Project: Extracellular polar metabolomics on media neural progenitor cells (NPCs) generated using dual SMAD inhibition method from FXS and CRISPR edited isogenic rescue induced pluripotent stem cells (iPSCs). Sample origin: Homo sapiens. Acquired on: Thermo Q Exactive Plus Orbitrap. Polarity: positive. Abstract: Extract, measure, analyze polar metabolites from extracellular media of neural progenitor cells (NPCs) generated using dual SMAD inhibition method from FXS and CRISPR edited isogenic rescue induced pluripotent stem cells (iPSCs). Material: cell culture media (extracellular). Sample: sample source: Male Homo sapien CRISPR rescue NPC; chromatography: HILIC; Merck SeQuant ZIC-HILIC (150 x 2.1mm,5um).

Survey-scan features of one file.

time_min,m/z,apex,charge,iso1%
3.05,154.053,1.0e5,-,-
3.05,190.050,9.0e4,-,-
3.05,149.128,7.4e4,-,-
3.05,128.082,6.2e4,-,-
3.07,123.085,4.5e5,-,-
3.07,123.049,1.5e5,-,-
3.07,202.107,1.1e5,-,-
3.07,131.082,7.2e4,-,-
3.07,180.113,5.9e4,-,-
3.07,279.102,5.7e4,-,-
3.10,89.071,1.3e5,-,-
3.10,805.418,8.8e4,-,-
3.10,313.175,8.1e4,-,-
3.10,122.086,7.2e4,-,-
3.10,210.112,6.8e4,-,-
3.10,240.113,6.0e4,-,-
3.10,178.108,5.0e4,-,-
3.12,141.139,7.6e4,-,-
3.12,111.044,7.0e4,-,-
3.12,257.149,6.0e4,-,-
3.14,119.060,3.4e5,-,-
3.14,241.154,1.7e5,-,-
3.14,123.099,1.1e5,-,-
3.14,550.628,7.6e4,-,-
3.14,164.057,6.3e4,-,-
3.14,200.092,6.2e4,-,-
3.17,87.044,1.9e5,-,-
3.17,150.128,1.6e5,-,-
3.17,399.027,1.3e5,-,-
3.17,220.040,8.7e4,-,-
3.17,235.118,8.6e4,-,-
3.17,159.149,5.6e4,-,-
3.19,96.045,3.9e5,-,-
3.19,275.089,2.4e5,-,-
3.19,164.082,1.9e5,-,-
3.19,258.279,1.7e5,-,-
3.19,186.222,1.6e5,-,-
3.19,348.325,1.3e5,-,-
3.19,81.017,1.1e5,-,-
3.19,311.252,1.1e5,-,-
3.19,414.233,9.7e4,-,-
3.19,92.058,9.3e4,-,-
3.19,197.128,7.6e4,-,-
3.19,223.108,7.4e4,-,-
3.19,115.089,5.8e4,-,-
3.19,400.244,5.8e4,-,-
3.19,630.318,5.7e4,-,-
3.19,194.129,5.5e4,-,-
3.21,233.078,3.9e5,-,-
3.21,305.099,3.3e5,-,-
3.21,178.114,2.9e5,-,-
3.21,335.110,2.4e5,-,-
3.21,291.084,2.3e5,-,-
3.21,102.055,2.0e5,-,-
3.21,150.077,1.8e5,-,-
3.21,112.040,1.4e5,-,-
3.21,219.123,1.4e5,-,-
3.21,386.201,1.2e5,-,-
3.21,118.123,1.1e5,-,-
3.21,118.082,1.0e5,-,-
3.21,365.166,9.8e4,-,-
3.21,130.050,8.8e4,-,-
3.21,391.136,8.5e4,-,-
3.21,407.131,8.4e4,-,-
3.21,289.068,6.7e4,-,-
3.21,96.064,5.6e4,-,-
3.24,305.157,3.1e5,-,-
3.24,261.130,2.7e5,-,-
3.24,97.040,2.5e5,-,-
3.24,379.136,2.1e5,-,-
3.24,175.096,1.8e5,-,-
3.24,297.154,1.6e5,-,-
3.24,349.183,1.3e5,-,-
3.24,342.175,1.1e5,-,-
3.24,160.062,9.3e4,-,-
3.24,555.241,9.1e4,-,-
3.24,319.079,8.3e4,-,-
3.24,177.102,7.8e4,-,-
3.26,261.073,1.3e5,-,-
3.26,213.160,1.0e5,-,-
3.26,118.091,9.0e4,-,-
3.26,377.120,7.5e4,-,-
3.26,178.145,6.8e4,-,-
3.26,169.133,6.8e4,-,-
3.26,207.123,6.4e4,-,-
3.28,119.049,2.5e5,-,-
3.28,131.162,1.5e5,-,-
3.28,222.112,9.6e4,-,-
3.28,263.081,9.2e4,-,-
3.28,148.116,8.2e4,-,-
3.28,268.139,7.1e4,-,-
3.28,261.121,6.6e4,-,-
3.31,319.160,3.8e5,1,21
3.31,179.119,1.8e5,-,-
3.31,220.133,1.1e5,-,-
3.31,240.143,1.0e5,-,-
3.31,165.066,9.2e4,-,-
3.31,189.113,8.4e4,-,-
3.31,373.226,7.9e4,-,-
3.31,106.053,6.9e4,-,-
3.31,235.080,6.0e4,-,-
3.33,199.108,1.6e5,-,-
3.33,182.165,8.2e4,-,-
3.36,132.121,2.2e5,-,-
3.36,203.139,1.7e5,-,-
3.36,235.913,1.4e5,-,-
3.36,383.217,9.5e4,-,-
3.36,162.076,8.2e4,-,-
3.38,178.133,2.4e5,-,-
3.38,263.096,1.3e5,-,-
3.38,347.110,1.1e5,-,-
3.38,333.094,8.7e4,-,-
3.38,168.077,8.0e4,-,-
3.38,255.243,7.0e4,-,-
3.38,178.108,7.0e4,-,-
3.38,139.988,5.1e4,-,-
3.40,250.093,3.3e5,-,-
3.40,164.092,2.2e5,-,-
3.40,233.915,1.9e5,-,-
3.40,163.112,7.3e4,-,-
3.43,148.043,2.6e5,-,-
3.43,188.092,1.7e5,-,-
3.43,326.243,1.1e5,-,-
3.43,259.115,8.0e4,-,-
3.43,120.091,7.5e4,-,-
3.43,223.107,7.3e4,-,-
3.43,89.071,7.2e4,-,-
3.43,210.133,6.6e4,-,-
3.43,147.984,5.9e4,-,-
3.45,180.129,2.9e5,-,-
3.45,144.065,2.0e5,-,-
3.45,170.117,1.8e5,-,-
3.45,207.087,5.3e4,-,-
3.47,178.098,1.0e5,-,-
3.50,253.128,2.3e5,-,-
3.50,129.066,1.6e5,-,-
3.50,132.065,1.5e5,-,-
3.50,321.298,1.4e5,-,-
3.50,178.109,8.0e4,-,-
3.50,206.117,5.3e4,-,-
3.52,177.139,1.0e5,-,-
3.52,119.118,7.3e4,-,-
3.55,101.108,1.6e5,-,-
3.55,121.076,8.2e4,-,-
3.57,210.079,2.5e5,-,-
3.57,555.240,7.3e4,-,-
3.57,122.077,6.8e4,-,-
3.57,227.102,6.8e4,-,-
3.57,252.109,6.4e4,-,-
3.59,87.056,1.2e5,-,-
3.59,696.436,6.2e4,-,-
3.59,521.336,6.1e4,-,-
3.62,176.875,7.0e4,-,-
3.64,134.081,2.1e5,-,-
3.64,146.137,8.5e4,-,-
3.64,143.034,7.7e4,-,-
3.64,177.066,7.2e4,-,-
3.64,221.092,6.4e4,-,-
3.67,162.102,1.5e5,-,-
3.67,93.045,1.0e5,-,-
3.67,206.102,7.4e4,-,-
3.67,312.201,5.2e4,-,-
3.69,170.071,2.4e5,-,-
3.69,170.059,2.3e5,-,-
3.69,170.095,1.8e5,-,-
3.69,319.136,1.1e5,-,-
3.69,274.055,1.1e5,-,-
3.69,248.077,8.3e4,-,-
3.69,251.185,8.2e4,-,-
3.69,130.050,8.2e4,-,-
3.69,140.107,7.0e4,-,-
3.69,129.139,6.3e4,-,-
3.69,255.155,6.0e4,-,-
3.69,146.117,4.6e4,-,-
3.71,550.628,9.8e4,-,-
3.71,161.096,9.5e4,-,-
3.71,167.101,8.0e4,-,-
3.71,212.100,7.3e4,-,-
3.71,175.086,7.1e4,-,-
3.74,171.078,4.6e5,-,-
3.74,140.070,1.3e5,-,-
3.74,106.065,1.3e5,-,-
3.74,146.027,1.0e5,-,-
3.74,122.096,7.8e4,-,-
3.74,371.227,7.4e4,-,-
3.74,128.082,7.0e4,-,-
3.74,270.109,6.6e4,-,-
3.74,231.063,6.5e4,-,-
3.76,119.086,8.7e4,-,-
3.76,153.077,7.1e4,-,-
3.78,193.097,2.2e5,-,-
3.78,170.065,1.6e5,-,-
3.78,108.045,9.6e4,-,-
3.78,405.199,9.4e4,-,-
3.78,179.119,8.6e4,-,-
3.78,177.112,7.9e4,-,-
3.78,196.077,7.9e4,-,-
3.78,223.165,7.2e4,-,-
3.81,150.077,1.7e5,-,-
3.81,114.128,8.4e4,-,-
3.81,399.127,8.0e4,-,-
3.81,451.193,7.4e4,-,-
3.81,169.133,6.5e4,-,-
3.81,135.092,6.3e4,-,-
3.83,230.140,2.5e5,-,-
3.83,124.039,1.8e5,-,-
3.83,228.232,1.4e5,-,-
3.83,118.090,1.1e5,-,-
3.83,278.108,7.7e4,-,-
3.83,304.300,7.6e4,-,-
3.86,377.145,2.0e5,-,-
3.86,174.128,1.4e5,-,-
3.86,177.095,8.9e4,-,-
3.86,335.130,8.9e4,-,-
3.86,696.436,7.8e4,-,-
3.86,252.048,7.4e4,-,-
3.86,223.107,6.5e4,-,-
3.86,112.112,5.1e4,-,-
3.86,125.084,5.0e4,-,-
3.88,193.133,1.3e5,-,-
3.88,156.065,7.4e4,-,-
3.88,106.053,6.6e4,-,-
3.88,231.251,6.0e4,-,-
3.88,135.055,5.7e4,-,-
3.88,96.064,5.7e4,-,-
3.90,167.081,2.4e5,-,-
3.90,142.050,1.7e5,-,-
3.90,534.311,7.5e4,-,-
3.90,130.050,6.9e4,-,-
3.90,75.056,5.2e4,-,-
3.90,255.243,5.0e4,-,-
3.93,232.154,2.9e5,-,-
3.93,151.061,1.1e5,-,-
3.93,180.088,1.0e5,-,-
3.93,176.875,9.0e4,-,-
3.93,761.391,7.9e4,-,-
3.93,805.417,7.7e4,-,-
3.93,231.084,7.5e4,-,-
3.93,542.265,7.0e4,-,-
3.93,108.081,5.6e4,-,-
3.95,230.247,4.1e5,-,-
3.95,174.112,8.6e4,-,-
3.95,389.257,6.4e4,-,-
3.95,138.091,6.2e4,-,-
3.98,146.081,4.2e5,-,-
3.98,209.102,1.8e5,-,-
3.98,277.199,1.7e5,-,-
3.98,247.057,1.4e5,-,-
3.98,235.080,7.0e4,-,-
3.98,221.092,6.7e4,-,-
3.98,72.045,6.0e4,-,-
3.98,245.149,5.5e4,-,-
4.00,140.082,2.4e5,-,-
4.00,128.954,1.8e5,-,-
4.00,118.082,1.1e5,-,-
4.00,189.113,1.0e5,-,-
4.00,239.248,5.8e4,-,-
4.00,166.134,5.6e4,-,-
4.02,206.117,8.3e4,-,-
4.02,136.076,5.5e4,-,-
4.05,127.039,1.0e5,-,-
4.05,187.144,5.7e4,-,-
4.07,132.102,3.3e5,-,-
4.07,122.086,6.7e4,-,-
4.10,144.175,7.7e4,-,-
4.10,85.040,6.7e4,-,-
4.10,481.204,6.6e4,-,-
4.10,206.067,5.3e4,-,-
4.10,192.088,4.7e4,-,-
4.10,196.097,4.7e4,-,-
4.14,128.071,2.6e5,-,-
4.14,208.133,5.7e4,-,-
4.14,206.092,5.2e4,-,-
4.14,231.063,5.2e4,-,-
4.19,355.368,5.2e4,-,-
4.19,160.901,4.9e4,-,-
4.22,343.189,2.0e5,-,-
4.22,266.079,8.4e4,-,-
4.22,138.091,5.5e4,-,-
4.24,97.040,1.3e5,-,-
4.24,130.050,9.5e4,-,-
4.24,214.099,6.3e4,-,-
4.26,267.173,1.8e5,-,-
4.26,326.210,1.7e5,-,-
4.26,200.237,9.6e4,-,-
4.26,249.144,8.9e4,-,-
4.29,260.071,2.0e5,-,-
4.29,140.070,1.0e5,-,-
4.29,186.076,8.7e4,-,-
4.29,183.076,7.8e4,-,-
4.29,161.071,7.6e4,-,-
4.29,227.102,7.4e4,-,-
4.29,134.071,6.9e4,-,-
4.29,267.143,6.7e4,-,-
4.29,154.050,6.3e4,-,-
4.31,255.243,7.0e4,-,-
4.31,282.119,5.2e4,-,-
4.34,139.086,2.8e5,-,-
4.34,88.022,1.6e5,-,-
4.34,140.038,9.1e4,-,-
4.34,171.138,5.2e4,-,-
4.36,113.071,4.1e5,-,-
4.36,127.058,1.9e5,-,-
4.36,204.087,1.4e5,-,-
4.36,134.027,1.3e5,-,-
4.36,180.102,1.3e5,-,-
4.36,402.126,1.2e5,-,-
4.36,165.066,8.6e4,-,-
4.36,176.118,7.5e4,-,-
4.36,135.092,6.9e4,-,-
4.36,177.139,6.4e4,-,-
4.38,91.055,2.8e5,-,-
4.38,137.071,2.3e5,-,-
4.38,140.070,1.2e5,-,-
4.38,194.067,1.1e5,-,-
4.38,149.082,1.1e5,-,-
4.38,122.060,5.5e4,-,-
4.38,164.070,5.5e4,-,-
4.41,126.103,5.4e5,-,-
4.41,368.424,1.1e5,-,-
4.41,160.062,9.4e4,-,-
4.41,164.118,8.8e4,-,-
4.41,178.098,8.5e4,-,-
4.41,198.149,5.8e4,-,-
4.41,196.126,5.5e4,-,-
4.41,100.051,4.8e4,-,-
4.43,149.071,4.1e5,-,-
4.43,111.056,2.9e5,-,-
4.43,138.066,2.0e5,-,-
4.43,156.102,6.4e4,-,-
4.43,176.107,5.5e4,-,-
4.43,196.133,5.2e4,-,-
4.45,98.072,5.6e5,-,-
4.45,143.154,3.7e5,-,-
4.45,184.097,3.3e5,-,-
4.45,90.055,2.9e5,-,-
4.45,145.097,2.3e5,-,-
4.45,160.097,1.9e5,-,-
4.45,165.102,1.8e5,-,-
4.45,191.081,1.3e5,-,-
4.45,258.073,1.2e5,-,-
4.45,148.087,1.2e5,-,-
4.45,225.123,8.4e4,-,-
4.45,393.151,7.9e4,-,-
4.45,136.056,7.7e4,-,-
4.45,179.092,7.2e4,-,-
4.45,82.066,6.7e4,-,-
4.45,175.108,6.5e4,-,-
4.45,158.040,6.4e4,-,-
4.45,97.029,5.1e4,-,-
4.48,150.077,2.4e5,-,-
4.48,137.059,2.1e5,-,-
4.48,72.045,8.0e4,-,-
4.48,112.062,7.6e4,-,-
4.48,160.901,6.9e4,-,-
4.48,240.180,6.4e4,-,-
4.48,257.149,6.1e4,-,-
4.50,190.126,1.7e5,-,-
4.50,152.057,1.4e5,-,-
4.50,264.081,9.5e4,-,-
4.50,416.373,8.1e4,-,-
4.50,221.092,6.6e4,-,-
4.50,135.055,5.9e4,-,-
4.53,91.055,2.8e5,-,-
4.53,217.118,1.4e5,-,-
4.53,134.118,1.3e5,-,-
4.53,210.112,7.4e4,-,-
4.53,221.115,7.3e4,-,-
4.53,206.103,7.1e4,-,-
4.53,142.134,5.8e4,-,-
4.53,193.108,5.6e4,-,-
4.55,125.082,1.7e5,-,-
4.55,154.053,1.3e5,-,-
4.55,116.090,6.6e4,-,-
4.55,177.113,6.6e4,-,-
4.55,275.110,6.4e4,-,-
4.55,467.188,6.1e4,-,-
4.57,146.117,3.1e5,-,-
4.57,126.077,8.6e4,-,-
4.57,150.091,5.3e4,-,-
4.60,328.139,2.8e5,-,-
4.60,118.090,1.5e5,-,-
4.60,187.144,7.6e4,-,-
4.60,163.112,6.2e4,-,-
4.62,118.082,1.4e5,-,-
4.62,227.085,1.1e5,-,-
4.62,179.081,1.1e5,-,-
4.62,180.087,7.1e4,-,-
4.62,172.133,6.7e4,-,-
4.65,181.097,2.5e5,-,-
4.65,101.071,2.4e5,-,-
4.65,258.170,1.6e5,-,-
4.65,118.091,1.4e5,-,-
4.65,152.022,1.3e5,-,-
4.65,230.150,6.9e4,-,-
4.65,207.076,6.8e4,-,-
4.65,282.119,6.6e4,-,-
4.65,281.116,6.1e4,-,-
4.67,107.061,1.7e5,-,-
4.67,194.092,1.6e5,-,-
